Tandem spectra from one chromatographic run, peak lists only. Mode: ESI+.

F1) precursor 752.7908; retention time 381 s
80.9411:14 82.9720:11 90.9711:21 158.8380:29 216.9250:100 218.9330:76 226.8990:94 270.8340:9 276.7160:14 287.0001:31 297.0320:10 298.8770:16 314.8370:15 344.7030:53 345.0970:15 352.8860:29 354.9590:45 362.6840:11 366.8170:19 369.1620:12 409.1761:9 413.0010:65 420.9090:16 422.5140:12 422.8871:10 434.9460:12 444.7511:10 452.5030:12 466.8070:12 480.5321:9 480.9440:18 499.0110:10 510.5260:12 520.8521:9 548.8151:17 652.3871:10

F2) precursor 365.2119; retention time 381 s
81.0201:40 90.9430:78 92.9041:19 102.0830:27 123.0700:34 143.0290:39 144.8620:17 158.8851:55 160.9600:100 170.9610:17 177.0651:15 184.0391:24 185.0060:29 188.8690:65 190.8390:20 193.1790:23 202.1300:55 203.0180:15 208.7760:20 214.9150:13 217.0340:15 229.2500:18 243.1161:20 244.8130:17 245.1560:19 246.1861:13 249.1090:60 265.0650:24 268.8051:14 286.9711:18 296.7320:25 297.0770:31 300.7310:14 315.0760:19 346.3311:22 347.1390:20

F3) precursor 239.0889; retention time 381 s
56.9370:16 58.9761:18 73.0711:35 73.9770:13 81.0050:24 86.0561:21 88.8651:6 90.9320:62 98.9680:43 100.0050:13 103.0900:15 108.0850:20 111.1031:12 113.9450:7 117.0110:28 120.1041:14 125.0070:8 126.0150:14 129.9890:6 133.0290:7 134.9410:8 141.0430:6 152.0240:7 155.9450:28 158.1110:15 161.9660:9 162.7941:12 164.0941:7 165.7990:11 169.1080:9 180.1330:19 184.0781:16 198.0071:12 212.2061:10 214.0901:11 222.0721:100

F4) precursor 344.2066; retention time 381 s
57.9960:3 58.9821:4 80.9881:13 85.0910:3 86.0950:14 89.1130:3 90.9790:6 99.0321:3 102.0720:9 103.0751:5 104.0340:2 123.0690:21 133.1381:3 135.0480:3 142.9660:3 144.1030:36 145.0660:3 147.0980:2 149.9151:4 158.9600:5 163.0430:3 163.9570:10 170.2110:3 184.1751:2 185.0701:2 202.0300:6 203.0280:100 204.1310:2 216.1501:8 220.0430:8 221.0850:5 222.0060:2 225.9800:5 244.2870:6 260.0771:3 327.0180:4

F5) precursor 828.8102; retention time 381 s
90.9550:9 157.1750:3 158.8191:16 216.7880:38 217.0960:27 226.9451:100 284.8240:10 314.8780:7 352.8990:37 353.2670:13 362.8170:22 363.1690:5 371.1180:6 396.9290:4 402.9411:4 420.8751:58 424.9631:5 429.1130:4 430.8710:16 440.8050:9 448.7861:4 451.0650:5 453.0070:4 460.5400:4 460.9691:7 470.9900:5 488.7840:18 508.8681:6 511.5360:4 556.8041:7 557.3020:4 558.7030:5 572.8480:5 578.8390:5 588.8250:7 767.5240:4

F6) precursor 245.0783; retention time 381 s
43.9511:10 54.9100:32 56.9631:14 57.9760:8 64.9551:18 80.9020:21 83.0781:23 84.1040:98 85.0590:40 85.9501:26 86.9410:24 99.0320:35 100.9950:10 102.0500:26 104.0771:8 104.9981:12 107.0980:9 120.9390:8 125.0980:9 126.0620:34 132.9080:11 143.9420:36 145.0101:100 161.0050:22 163.0150:22 164.9490:14 168.8371:10 169.9420:10 177.0311:12 185.1290:9 199.1291:8 202.0810:17 204.0480:96 216.9670:32 221.9740:62 227.1740:32

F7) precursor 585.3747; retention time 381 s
84.0430:13 89.0870:4 102.0831:98 123.0950:30 128.0940:9 166.0101:9 170.1791:4 183.8410:14 184.1910:63 186.9470:3 202.0450:75 216.1771:14 245.1240:4 246.1070:11 284.1430:100 285.1750:11 290.8631:5 298.2990:5 302.1021:9 328.2480:6 341.2260:5 345.0330:5 345.3721:3 385.1440:34 402.1541:10 409.9150:3 416.3241:4 445.4170:7 449.3951:22 467.2541:24 469.3120:4 471.0961:3 485.3450:36 485.8990:5 527.2330:3 527.8791:5

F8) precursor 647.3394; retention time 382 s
90.9460:2 101.9541:2 158.9850:4 176.0940:5 202.1400:10 216.0860:100 216.8010:4 242.1140:3 298.1530:3 386.2100:14 416.2250:3 433.2540:61 459.2120:3 600.3150:3

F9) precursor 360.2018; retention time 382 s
61.9540:6 73.0810:8 80.9200:13 84.0380:9 87.9960:3 90.9560:4 99.0740:24 100.0050:3 100.9760:6 102.0861:100 105.0590:3 114.9950:5 123.0830:31 128.0390:4 128.9880:2 142.0690:6 144.0250:3 144.9701:3 146.0430:9 159.0020:55 163.0750:6 164.0550:3 176.0090:17 184.0530:3 202.0390:3 202.9561:3 216.1581:45 218.9180:6 219.9321:3 220.2700:2 223.8640:2 240.0031:2 242.1781:3 246.0050:3 260.1520:23 342.3070:2

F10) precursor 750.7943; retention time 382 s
91.0511:9 159.0320:7 206.9181:9 216.9420:100 226.9050:61 240.9361:4 274.9481:4 284.9671:8 292.9240:4 342.8600:21 350.8340:4 352.7620:21 353.2111:6 360.7640:5 363.0090:7 364.8300:4 370.8571:4 378.8480:4 410.8040:26 418.7960:3 420.9030:20 422.9961:4 428.7830:3 430.8620:4 432.8000:3 437.2330:3 440.8230:3 442.9880:5 488.7720:3 511.0460:3 526.7311:3 529.1620:5 564.6330:4 572.9321:3 655.3770:4 664.3091:4

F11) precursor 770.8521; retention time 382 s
90.9661:10 135.0471:4 158.9130:11 226.9760:100 253.0821:2 294.9860:10 303.0240:3 304.8110:3 312.9380:3 314.9690:3 324.8110:3 332.9051:2 362.8350:33 363.2050:12 378.7991:3 392.8990:3 404.2790:2 406.8761:2 422.8951:5 430.8791:13 440.8930:4 448.7710:6 458.9140:4 462.7830:2 469.0930:4 470.8330:4 478.7300:3 498.9441:4 508.9720:4 518.9661:4 525.2670:2 526.5290:3 537.0430:3 539.1350:2 576.6410:3 629.2010:3

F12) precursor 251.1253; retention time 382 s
56.9101:14 58.9551:100 80.9840:9 83.0131:4 84.9600:3 90.9521:3 95.0881:12 97.0120:3 98.9041:18 102.0891:9 105.1320:5 107.0030:3 109.0400:4 111.0890:3 117.1191:5 120.0471:14 120.9920:3 123.1160:9 133.0660:5 134.9860:17 139.0840:4 142.1121:6 145.0120:5 148.9710:28 153.0001:8 158.9860:3 163.0280:6 164.9441:5 173.2000:3 191.0220:21 193.0811:5 195.0810:3 205.0410:5 223.0510:4 233.0290:15 241.0090:4

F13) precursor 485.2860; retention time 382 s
84.0350:2 86.0140:2 102.0981:85 123.1140:8 128.0750:4 166.0921:2 184.1380:100 202.1461:6 302.1410:25 345.1090:3 385.3280:26

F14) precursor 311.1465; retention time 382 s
56.9220:4 64.9090:2 71.0291:3 73.0200:20 83.0660:3 91.0190:20 106.9990:5 122.8840:3 134.9731:7 140.9230:2 162.9981:3 175.0510:20 180.9540:3 184.9861:4 214.8470:2 220.9870:87 222.9620:2 225.0090:38 226.9761:5 230.9391:9 239.0381:100 242.9660:23 253.0750:6 282.9491:2 292.9660:4

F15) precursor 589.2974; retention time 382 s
80.9361:4 102.0980:6 104.9400:6 123.1420:29 158.1501:4 158.9521:11 166.0980:3 176.2021:7 183.9100:6 191.0500:7 202.0990:12 216.0450:100 249.0110:28 254.9251:3 259.0381:7 272.8490:4 288.1340:3 327.8551:4 328.2490:14 335.2220:4 342.9930:3 347.6871:5 375.0880:56 375.4261:32 385.1181:8 393.3220:4 399.7840:5 401.1290:4 401.9700:5 417.9340:5 452.9660:5 453.4231:3 473.4480:3 529.5830:4 542.3091:4 567.3751:4

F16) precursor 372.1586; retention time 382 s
57.0211:10 72.9601:23 81.0340:18 84.0910:8 90.9970:17 92.0960:7 99.0921:10 101.0820:24 102.0620:32 111.0210:13 115.0320:9 123.0861:64 129.0470:20 130.0800:8 143.0791:48 144.9940:7 147.0360:9 147.9630:11 158.0560:51 158.9751:23 176.0381:100 184.1080:16 193.1990:9 202.1420:31 215.1051:8 216.1501:87 246.1630:23 250.1631:19 265.1000:19 284.1290:9 284.9470:15 286.0970:33 302.1081:11 346.1640:15 356.0920:20 360.1111:8

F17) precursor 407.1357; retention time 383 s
80.9210:8 82.8840:8 90.8611:10 102.0100:3 104.9520:5 123.0160:2 135.0141:100 143.0310:5 144.9770:4 158.8111:6 197.0570:2 202.9301:29 208.8411:2 210.8951:6 212.9990:3 218.8730:4 220.9160:5 224.9501:4 227.0390:5 230.8640:2 241.0130:5 242.8870:3 251.0260:3 270.9320:37 280.7880:3 286.8260:4 288.9940:12 290.8421:3 292.8830:12 300.8051:2 303.0150:3 310.9780:10 338.9160:16 349.0850:3 364.9700:2 366.8190:4

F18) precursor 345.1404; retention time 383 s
80.9790:46 82.9281:43 91.0170:33 102.0770:26 105.0321:4 123.0240:13 135.0390:4 137.1130:5 140.9800:19 144.1640:5 148.8520:3 158.9680:9 162.9121:6 164.9261:4 169.0090:4 179.0400:4 188.9740:10 197.0341:6 202.1431:5 202.9800:6 204.0280:26 208.9510:9 213.1771:5 217.0750:7 218.9000:12 222.0531:100 224.9390:7 227.0240:6 240.8550:3 245.1470:6 271.1500:4 276.8220:5 277.2010:4 284.9671:4 287.0740:17 327.0941:7

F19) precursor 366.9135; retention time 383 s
58.9030:6 80.9280:61 82.9600:17 84.9250:13 91.0141:49 105.0240:100 135.1510:9 158.9090:16 162.8880:41 172.9610:18 184.9781:7 186.9790:8 190.9440:16 203.0121:11 217.0290:6 221.0061:7 222.9550:14 225.9990:44 230.9270:50 240.9960:68 244.0090:87 248.9210:37 259.1230:6 270.9490:47 278.9730:7 280.9320:7 289.1400:12 298.6850:7 299.0991:29 302.7320:5 306.7580:6 307.1490:8 308.8580:9 309.2400:10 320.9770:5 326.8330:6

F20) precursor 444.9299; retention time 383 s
72.9681:27 91.0410:47 104.9530:26 134.9780:17 143.0580:5 148.9740:17 158.9841:24 167.0121:18 172.9800:26 191.1520:11 202.9880:4 216.1990:4 221.0770:5 223.1001:12 225.0010:10 226.8970:16 239.9861:4 240.8940:61 249.0740:8 250.9950:9 256.9540:4 259.1370:4 262.8790:4 265.0010:4 281.0031:6 308.9020:19 319.0820:4 324.9680:15 326.7100:4 330.7910:9 340.9160:25 342.7510:5 343.2010:4 344.9340:4 358.9580:100 376.8490:7

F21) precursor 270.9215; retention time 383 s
56.9860:4 80.9351:7 82.9471:4 88.0280:2 90.9990:6 102.0561:3 105.0031:42 116.9501:9 123.1071:7 135.0531:100 141.9670:2 145.0130:5 164.9321:5 171.1680:2 197.0510:4 202.0680:3 202.9720:9 210.9910:2 212.9680:3 220.9060:6 224.9600:2 228.9730:4 243.0641:3

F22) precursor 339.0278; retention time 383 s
80.9550:13 82.9830:14 90.9721:42 97.0791:2 105.0350:26 117.0140:2 123.1170:2 135.0251:100 140.9860:4 143.0240:8 144.8360:7 149.0491:2 158.9350:16 172.9610:21 176.8810:2 184.0981:6 185.1990:13 202.9980:85 209.0710:4 210.9511:3 212.8981:5 218.9630:3 220.9150:10 223.0590:4 224.8350:6 236.9011:2 242.8620:21 270.8831:47 278.8720:4 280.7810:2 281.1370:4 288.8451:4 292.9650:9 311.0091:4

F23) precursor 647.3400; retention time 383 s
80.9690:4 90.9410:3 102.0701:3 103.0170:3 115.1001:4 123.1290:23 124.1070:7 159.1040:7 160.0770:3 176.1001:6 176.9490:3 202.0380:12 202.9681:2 216.1970:100 217.1840:53 218.7550:3 226.9381:3 242.0210:4 244.8911:3 260.8921:3 299.1710:5 329.2210:3 360.3830:2 373.9600:2 386.2540:6 387.1190:5 397.0291:4 404.0531:3 417.3100:3 433.0590:15 433.4120:15 433.7340:6 434.2080:48 460.2480:3 516.3250:3 601.3460:9

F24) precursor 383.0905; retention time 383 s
80.9430:14 83.0200:3 90.9440:5 104.9720:3 126.0040:3 128.9661:3 135.0030:19 178.9541:4 189.0600:10 196.9561:3 203.0020:100 206.9750:4 209.0060:6 213.1250:5 216.0090:11 216.9100:4 231.1140:4 242.0130:24 244.8071:5 247.0680:6 251.1451:4 256.7120:3 257.1381:4 259.9321:10 263.0620:3 264.7670:6 267.0490:4 268.8410:5 314.7991:8 315.1120:6 322.8850:8 325.1290:3 337.1920:3 342.6680:7 343.0480:5 364.9700:5

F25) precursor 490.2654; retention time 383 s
61.9900:5 80.9150:10 84.0440:5 90.9480:8 99.0291:12 100.0181:7 102.0770:86 123.1011:35 127.9611:7 144.9360:7 149.9890:13 166.1460:5 176.1110:8 184.0800:9 189.0361:15 200.2100:5 216.1451:7 216.8320:12 217.1450:5 218.0410:11 227.0240:14 228.0430:9 243.0160:5 246.1490:100 267.1591:5 285.8200:6 286.1820:9 289.1140:6 290.2791:5 313.1241:5 328.2691:5 349.2870:7 353.8690:8 372.1750:5 390.2460:28 471.8721:6

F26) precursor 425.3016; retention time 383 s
57.9971:65 83.9681:13 85.0231:13 86.1160:13 88.0830:12 99.0750:39 99.9990:16 102.1260:38 123.1140:55 140.1000:73 162.9160:11 164.0490:15 168.1870:33 184.1140:19 185.0710:15 191.0061:11 221.0000:51 228.9561:10 231.0330:35 237.8410:12 244.8081:20 248.9021:13 268.7661:10 281.0700:11 285.0080:10 289.0500:100 298.8030:13 299.3050:15 302.2660:12 329.2730:10 357.2440:16 365.0291:34 376.2031:12 385.2341:47 385.8720:11 407.0240:13

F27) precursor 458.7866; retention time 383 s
72.9930:29 80.9550:93 90.9790:63 128.9370:46 135.0201:57 149.0820:77 158.9430:27 166.9250:68 196.9050:54 206.9301:60 216.9600:50 221.0060:60 225.0620:100 226.9920:19 239.0441:82 254.8930:65 264.9600:69 270.9100:27 272.7220:32 273.1220:19 287.1060:19 295.0410:23 295.3670:17 299.0490:100 322.9050:60 323.2801:19 332.8270:24 340.7500:28 341.1750:16 343.0231:17 344.9611:28 354.9950:24 362.8621:21 370.9210:16 390.9131:60 401.0080:21

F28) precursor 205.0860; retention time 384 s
57.0361:5 69.0960:3 73.0310:2 80.9181:100 89.0340:3 90.9450:5 93.0590:3 95.1210:5 105.0301:5 107.1190:2 109.0630:2 118.9211:3 121.0211:2 123.0551:4 125.0570:4 133.1480:8 137.0480:4 147.0460:10 149.0380:5 150.8860:3 161.0340:4 163.1001:4 164.0330:13 189.0890:11 192.1550:2

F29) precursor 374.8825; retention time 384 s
80.9270:26 90.8671:100 99.1310:9 102.0440:6 121.0391:7 123.0210:7 134.9540:16 140.9261:5 146.9351:5 158.9521:44 171.0280:57 174.8751:6 176.0310:11 180.9400:6 191.0530:34 202.0030:6 203.0040:6 216.9420:9 226.9001:6 238.9771:38 246.7950:7 249.0181:73 251.9290:8 255.0230:12 256.8091:17 260.8511:8 270.8860:14 284.9071:9 288.8470:7 298.9450:7 306.7740:8 307.1060:16 315.0370:11 316.8790:5 325.1530:6 357.1320:8

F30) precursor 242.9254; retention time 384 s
54.9171:5 56.9641:17 57.9890:5 61.9720:12 66.9611:6 81.0721:24 83.0310:2 84.0720:10 85.0660:15 86.1040:2 95.1000:4 99.0100:3 101.0451:2 102.1291:100 102.9830:10 107.0080:3 113.1230:3 115.9800:7 116.8801:4 123.1520:37 128.0520:6 140.9231:2 143.0300:30 145.0290:11 157.9341:2 159.0080:4 161.0870:3 162.0280:3 169.1141:3 174.9671:3 184.1310:2 184.9410:4 193.1290:19 202.0830:31 214.8720:2 217.0330:3

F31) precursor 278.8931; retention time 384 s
56.9401:11 57.9791:3 58.9080:3 80.9591:44 82.9611:6 86.9881:4 91.0591:14 123.1420:2 142.9770:11 148.9921:100 219.0100:2 220.9180:7

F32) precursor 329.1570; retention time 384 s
82.9721:7 91.0330:8 95.0011:6 99.0181:93 102.0471:13 104.9650:12 122.9750:25 134.9971:94 137.1390:16 138.0990:6 142.9191:12 144.9841:6 149.0291:8 162.9220:16 175.1390:7 176.9340:7 181.0611:8 183.0280:25 188.9951:6 193.0350:7 197.1430:26 202.0020:7 203.0000:100 221.1550:8 222.1450:16 225.0500:5 229.0810:11 239.2861:5 240.0821:7 242.8940:14 255.1380:28 261.1490:11 268.7970:6 270.9691:48 278.7951:5 286.8850:6

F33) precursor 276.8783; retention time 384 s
56.9470:9 62.8940:5 80.9321:100 82.9280:85 91.0180:29 96.9671:3 133.0660:3 134.8970:5 136.0270:8 140.9840:59 146.9420:4 148.9241:11 151.0601:3 156.9571:14 159.0710:14 161.0500:15 162.8510:20 172.9850:4 175.0890:5 177.0180:7 186.7730:4 189.0190:5 191.0001:5 193.1040:4 200.8101:7 201.1380:5 208.9011:4 215.1500:4 217.0170:7 218.9740:10 221.1850:3 226.7660:6 235.0891:49 240.8700:3 248.7910:4 258.9861:8

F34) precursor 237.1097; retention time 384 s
44.9240:13 55.0210:13 58.9580:56 68.9900:18 79.0580:15 81.0000:24 88.9900:16 90.9150:100 92.9311:20 95.1220:20 105.0480:15 107.0240:31 109.1020:21 110.9771:17 119.1220:15 121.0230:26 124.9740:18 131.0540:19 133.0550:15 135.0721:34 136.9900:14 145.1031:31 145.9981:19 148.9830:30 159.0110:25 162.9781:22 172.9200:16 177.1790:20 179.1020:18 181.0830:12 191.0630:26 195.1030:30 201.1900:15 205.0021:12 209.1210:17 219.1370:34

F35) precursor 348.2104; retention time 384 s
56.9341:3 81.0261:5 82.8891:7 84.0361:6 85.0580:3 90.9800:4 102.0730:2 105.0180:4 118.9921:2 123.1381:3 142.9490:2 145.0100:13 147.0701:16 149.0470:4 168.9681:2 184.1520:71 185.2021:100 191.0450:2 192.0140:2 212.9121:8 228.8270:5 230.9250:7 234.8631:3 249.0350:3 270.9440:3 280.9320:4 288.9840:5 290.9081:2 306.9140:4 331.1931:3

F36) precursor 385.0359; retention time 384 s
73.0270:7 80.9670:7 82.9031:3 84.0490:3 91.0191:20 99.0111:11 102.0900:26 123.1500:10 142.9650:3 148.9451:13 159.9091:7 166.9951:16 184.0960:8 191.0531:14 193.0840:4 202.0840:11 209.0960:3 216.1320:4 221.0850:37 225.0300:100 226.9980:14 229.0160:5 234.1971:6 239.0860:45 244.0051:6 249.0081:47 281.0171:4 284.9980:4 294.9720:7 295.3050:5 299.0421:24 313.0620:5 327.1390:3 334.9520:9 344.8560:6 366.9970:4

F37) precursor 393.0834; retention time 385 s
64.9711:16 80.8840:100 82.9290:35 90.9891:35 102.0090:38 120.9590:21 123.1141:22 135.0190:14 136.9081:12 140.8880:21 142.0670:13 148.9820:24 151.0620:17 184.1450:14 188.9760:57 191.0271:16 193.1841:26 196.9070:12 198.9330:42 204.8431:17 206.9261:52 208.9741:28 212.9601:13 216.8950:13 218.8230:14 256.9961:76 267.0661:35 279.0090:30 281.2180:27 302.8430:12 306.8340:12 312.8770:12 324.9800:42 335.1970:17 342.8010:71 375.2921:13

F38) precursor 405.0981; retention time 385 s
64.9460:40 80.9341:100 82.9540:40 90.9411:71 102.0010:10 104.9780:82 117.0661:24 133.0260:12 134.9581:48 140.8581:14 142.9320:40 158.9480:29 163.9000:11 164.9200:25 201.0370:63 202.1971:13 208.9171:31 210.8701:17 216.8981:52 218.8030:17 220.9020:24 222.8801:10 224.9680:36 226.9820:15 230.9740:59 268.9360:46 278.8820:35 286.9540:24 288.9771:27 298.3650:13 306.9630:10 336.8640:31 344.9140:13 346.8540:15 355.0110:15 364.7650:11

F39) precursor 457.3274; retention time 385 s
73.8950:9 80.9610:11 90.8881:8 101.1381:8 102.0741:100 103.0900:9 123.0740:31 123.9861:9 133.0680:15 140.0690:19 142.1211:13 143.1560:17 156.1280:8 184.1840:27 184.9800:9 200.1230:60 202.1191:27 203.0031:10 216.1451:8 226.9450:11 234.7880:8 247.1350:8 249.1620:8 257.1240:18 270.9820:13 284.0370:10 285.2021:9 302.1490:9 325.0540:9 328.1790:15 329.0140:9 335.1901:14 394.1150:8 397.1931:9 407.2141:15 427.3051:8

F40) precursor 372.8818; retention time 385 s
73.0740:24 80.9570:38 84.0120:9 90.9321:100 102.0470:22 114.9620:7 123.0620:33 124.1410:15 134.9261:31 143.1020:30 145.0540:8 159.0480:36 168.9170:9 176.0800:19 177.1360:26 178.0710:8 193.0430:13 196.7630:8 201.9680:24 203.0360:11 215.9971:34 217.0300:18 236.9000:22 245.1140:9 246.1530:10 246.8630:11 247.1801:12 250.0580:15 250.7151:12 285.0550:10 286.9890:26 304.8910:28 315.0870:14 322.8990:11 344.8180:9 357.0150:11

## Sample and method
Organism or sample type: Homo sapiens
Instrument: Orbitrap Eclipse
Run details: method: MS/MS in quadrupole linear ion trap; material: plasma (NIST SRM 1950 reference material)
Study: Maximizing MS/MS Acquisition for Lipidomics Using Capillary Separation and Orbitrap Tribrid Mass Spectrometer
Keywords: lipidomics, nanoLC, tribrid instrument
